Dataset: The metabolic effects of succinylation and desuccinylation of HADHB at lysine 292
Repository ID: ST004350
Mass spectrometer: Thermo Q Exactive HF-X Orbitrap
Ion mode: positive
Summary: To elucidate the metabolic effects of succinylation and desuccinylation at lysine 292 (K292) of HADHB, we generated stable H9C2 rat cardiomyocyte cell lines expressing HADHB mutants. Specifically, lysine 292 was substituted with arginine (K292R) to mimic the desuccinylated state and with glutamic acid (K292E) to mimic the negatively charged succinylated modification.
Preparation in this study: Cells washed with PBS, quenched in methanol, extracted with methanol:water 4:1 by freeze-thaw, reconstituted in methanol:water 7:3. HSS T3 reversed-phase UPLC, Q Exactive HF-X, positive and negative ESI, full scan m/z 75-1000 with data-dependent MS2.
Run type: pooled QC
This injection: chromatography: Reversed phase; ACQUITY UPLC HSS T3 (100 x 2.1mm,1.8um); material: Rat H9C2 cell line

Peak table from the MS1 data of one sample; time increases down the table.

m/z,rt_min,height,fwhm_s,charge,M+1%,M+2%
109.589,6.66,1.0e6,3,-,-,-
387.291,6.67,9.8e6,5,1,27,-
253.162,6.67,7.3e6,6,-,-,-
834.594,6.67,6.9e6,35,1,55,-
792.594,6.67,6.9e6,13,1,66,74
729.590,6.67,5.6e6,42,-,-,-
461.367,6.67,5.2e6,5,-,-,-
770.573,6.67,3.6e6,11,-,-,-
423.355,6.67,3.5e6,5,-,-,-
738.541,6.67,3.0e6,35,-,-,-
224.064,6.67,2.5e6,4,-,-,-
328.303,6.67,2.0e6,6,-,-,-
127.112,6.67,2.0e6,4,-,-,-
418.328,6.67,1.8e6,4,-,-,-
86.951,6.67,1.8e6,25,-,-,-
190.150,6.67,1.8e6,25,-,-,-
78.503,6.67,1.7e6,22,-,-,-
175.890,6.67,1.6e6,22,-,-,-
159.117,6.67,1.6e6,6,-,-,-
81.620,6.67,1.5e6,16,-,-,-
84.395,6.67,1.5e6,21,-,-,-
297.082,6.68,9.4e6,5,1,30,-
407.387,6.68,7.9e6,29,1,30,-
270.315,6.68,7.3e6,25,-,-,-
767.579,6.68,6.7e6,11,-,-,-
748.509,6.68,5.7e6,8,-,-,-
133.101,6.68,3.2e6,5,-,-,-
87.401,6.68,1.9e6,25,-,-,-
322.078,6.68,1.6e6,3,-,-,-
130.087,6.68,1.6e6,10,-,-,-
84.287,6.68,1.5e6,25,-,-,-
269.211,6.68,1.4e6,7,-,-,-
90.065,6.68,1.1e6,13,-,-,-
339.337,6.70,6.6e6,8,-,-,-
466.293,6.70,5.0e6,4,-,-,-
228.269,6.70,4.1e6,12,-,-,-
360.362,6.70,3.6e6,15,-,-,-
523.512,6.70,3.2e6,4,-,-,-
289.238,6.70,3.0e6,7,-,-,-
199.148,6.70,2.8e6,4,-,-,-
